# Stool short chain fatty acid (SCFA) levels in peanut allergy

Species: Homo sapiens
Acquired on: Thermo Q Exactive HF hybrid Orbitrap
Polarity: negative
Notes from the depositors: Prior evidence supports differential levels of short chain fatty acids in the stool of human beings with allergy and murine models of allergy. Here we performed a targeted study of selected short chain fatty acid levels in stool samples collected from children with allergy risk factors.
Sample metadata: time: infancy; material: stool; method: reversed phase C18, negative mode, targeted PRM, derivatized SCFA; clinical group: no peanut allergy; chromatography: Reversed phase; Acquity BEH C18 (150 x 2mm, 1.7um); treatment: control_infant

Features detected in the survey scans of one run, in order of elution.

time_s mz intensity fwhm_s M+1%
639 239.1281 6.8e3 6 -
639 373.0994 6.6e3 2 -
639 425.1246 6.5e3 16 -
639 331.1543 5.7e3 3 -
639 298.0955 2.0e4 3 -
639 443.1017 1.6e4 3 -
639 409.1315 1.2e4 3 -
639 367.1457 9.9e3 21 -
639 399.1370 8.9e3 16 -
639 310.1558 8.9e3 50 -
639 243.9554 6.9e3 4 -
639 286.9076 6.5e3 6 -
639 400.9085 8.8e3 6 -
639 300.0925 8.1e3 2 -
640 345.1467 8.3e3 2 -
640 398.1217 8.1e3 3 -
640 199.0965 7.6e3 21 -
640 369.1734 1.6e4 15 -
640 319.8884 7.1e3 4 -
640 153.8672 6.0e3 4 -
640 261.1882 1.7e4 3 -
640 309.8559 6.2e3 6 -
640 236.1032 6.0e3 2 -
640 417.1112 9.3e3 18 -
640 293.1788 8.4e3 13 -
640 168.8350 6.5e3 4 -
640 189.9200 6.1e3 5 -
640 214.1440 5.9e3 3 -
641 254.9050 5.7e3 3 -
641 417.0814 9.9e3 16 -
641 187.8725 6.3e3 6 -
641 271.1909 1.0e4 8 -
641 274.8851 8.2e3 22 -
641 496.1009 5.9e3 2 -
642 174.9967 1.2e4 3 -
642 209.9204 6.7e3 8 -
642 263.8888 6.3e3 5 -
642 435.1228 7.0e3 10 -
642 488.1166 6.0e3 2 -
642 325.9002 5.8e3 5 -
642 325.0794 1.5e4 8 -
642 491.0858 1.5e4 12 -
642 218.0562 9.5e3 3 -
642 212.1000 9.1e3 5 -
642 213.1487 8.3e3 12 -
642 453.1264 7.7e3 4 -
642 294.9845 6.5e3 6 -
642 178.8142 6.2e3 2 -
643 357.1548 1.8e4 4 -
643 385.8791 6.8e3 5 -
643 215.0089 1.3e4 3 -
643 255.1504 1.1e4 3 -
643 370.1403 6.9e3 4 -
643 279.0845 5.8e3 4 -
643 488.0801 1.8e4 16 -
643 485.0687 6.9e3 14 -
643 381.1519 6.6e3 2 -
643 363.8687 6.2e3 10 -
643 309.8790 5.7e3 3 -
644 215.1643 1.2e4 4 -
644 335.1469 1.0e4 4 -
644 338.1967 8.2e3 4 -
644 180.8985 6.2e3 5 -
644 343.1849 8.9e3 12 -
644 185.1171 6.7e3 8 -
644 373.1488 5.8e3 3 -
644 411.1327 8.4e3 16 -
644 203.0554 8.3e3 8 -
644 324.1715 7.1e3 8 -
644 286.9694 6.0e3 3 -
645 219.8445 7.2e3 10 -
645 288.0929 1.2e4 3 -
645 345.2063 1.0e4 3 -
645 267.8862 6.4e3 2 -
645 359.1699 6.6e3 6 -
645 280.9375 6.2e3 4 -
645 234.1573 5.9e3 8 -
646 315.1803 9.3e3 5 -
646 265.0302 8.2e3 2 -
646 409.1450 6.2e3 2 -
646 425.1611 1.5e4 4 -
646 428.1135 1.3e4 15 -
646 215.0089 1.2e4 3 -
646 174.9130 1.2e4 7 -
646 383.1335 8.3e3 9 -
646 236.8569 6.3e3 4 -
646 305.9169 7.0e3 9 -
646 320.8703 6.4e3 6 -
646 471.1362 6.4e3 2 -
647 356.9232 7.4e3 4 -
647 460.0853 1.3e4 16 -
647 439.1400 8.5e3 26 -
647 386.1637 6.8e3 11 -
647 329.2325 6.0e3 3 -
647 466.1470 8.4e3 3 -
647 175.8861 5.9e3 2 -
647 323.1496 2.3e4 3 -
647 325.0784 1.4e4 10 -
647 384.1456 8.5e3 16 -
647 197.9221 6.4e3 2 -
647 271.1910 6.1e3 2 -
647 437.8477 5.9e3 6 -
647 298.0633 5.8e3 5 -
647 210.0511 5.7e3 5 -
648 425.1247 7.9e3 3 -
648 185.0808 6.5e3 5 -
648 209.9344 6.0e3 6 -
648 269.1213 2.0e4 4 -
648 339.1265 7.0e3 10 -
648 430.8600 6.0e3 5 -
648 482.2038 1.8e4 3 -
648 445.0829 1.0e4 15 -
648 325.1109 8.8e3 5 -
648 299.1856 7.1e3 4 -
648 456.1450 6.6e3 4 -
648 277.9057 6.0e3 6 -
648 483.3320 2.2e4 2 28
648 325.2880 1.6e4 13 -
648 465.1009 9.5e3 9 -
648 342.9468 7.0e3 7 -
648 396.1456 6.1e3 3 -
649 327.1437 1.8e4 4 -
649 398.8858 9.0e3 15 -
649 385.9381 6.5e3 10 -
649 369.9048 6.3e3 5 -
649 189.9200 6.0e3 8 -
649 274.8851 8.4e3 6 -
649 333.1349 6.8e3 10 -
650 343.0790 1.2e4 2 -
650 323.9924 7.9e3 3 -
650 162.9112 7.7e3 13 -
650 253.1439 6.9e3 7 -
650 453.1264 6.7e3 5 -
650 248.9088 6.6e3 21 -
650 433.1859 6.2e3 2 -
650 430.9275 7.0e3 3 -
650 259.1909 6.6e3 2 -
650 194.9048 6.5e3 6 -
650 325.9003 5.7e3 2 -
650 299.0624 1.4e4 3 -
650 272.0439 1.2e4 3 -
650 400.9085 8.0e3 6 -
650 347.0990 5.9e3 2 -
650 392.8691 5.9e3 5 -
651 329.1597 1.5e4 5 -
651 218.9335 5.8e3 7 -
651 266.9471 9.7e3 3 -
651 196.9458 9.5e3 5 -
651 237.9441 6.8e3 3 -
651 481.3023 6.1e3 4 -
651 286.9693 7.4e3 5 -
651 408.1536 7.1e3 8 -
651 168.8350 6.3e3 6 -
652 174.9959 1.3e4 10 -
652 229.1801 7.2e3 2 -
652 305.1177 6.1e3 2 -
652 351.1231 1.0e4 2 -
652 341.1287 9.0e3 2 -
652 356.2284 8.2e3 3 -
652 409.1454 6.5e3 7 -
652 239.1281 8.5e3 7 -
652 255.1206 8.2e3 4 -
652 458.8607 6.6e3 10 -
652 356.1612 6.2e3 2 -
652 448.1460 5.8e3 3 -
653 278.1332 1.2e4 2 -
653 324.1387 8.3e3 3 -
653 475.1376 8.2e3 7 -
653 174.9147 9.7e3 3 -
653 297.0633 1.8e4 3 -
653 482.2037 1.4e4 3 -
653 293.1789 7.0e3 6 -
653 269.1388 6.5e3 2 -
653 320.8702 6.0e3 2 -
653 257.1752 8.8e3 6 -
653 352.9114 6.8e3 6 -
653 187.0601 5.8e3 4 -
653 265.9101 5.7e3 3 -
654 371.1890 7.6e3 3 -
654 180.8985 6.2e3 11 -
654 273.9178 6.2e3 6 -
654 325.1109 6.0e3 2 -
654 231.0866 6.3e3 2 -
654 311.2654 6.0e3 15 -
654 305.9170 5.7e3 4 -
654 343.1388 8.7e3 4 -
654 292.9865 6.3e3 3 -
655 481.1448 1.6e4 3 31
655 403.1287 7.1e3 3 -
655 475.1278 5.8e3 1 -
655 333.1291 1.3e4 3 -
656 307.8898 8.9e3 16 -
656 481.3023 5.9e3 4 -
656 355.1391 7.4e3 3 -
656 309.8560 6.4e3 4 -
656 239.9344 6.0e3 2 -
657 361.0627 9.9e3 2 -
657 320.9032 7.1e3 4 -
657 325.1110 6.3e3 3 -
657 288.9528 7.3e3 5 -
657 297.0467 7.2e3 2 -
657 244.9847 5.9e3 8 -
657 396.1455 5.8e3 7 -
657 365.8884 6.7e3 2 -
657 287.1860 6.4e3 4 -
657 173.0444 5.9e3 3 -
658 242.0331 1.5e4 3 -
658 269.1543 8.6e3 3 -
658 343.1850 7.3e3 3 -
658 355.1214 6.1e3 8 -
658 244.0302 5.9e3 2 -
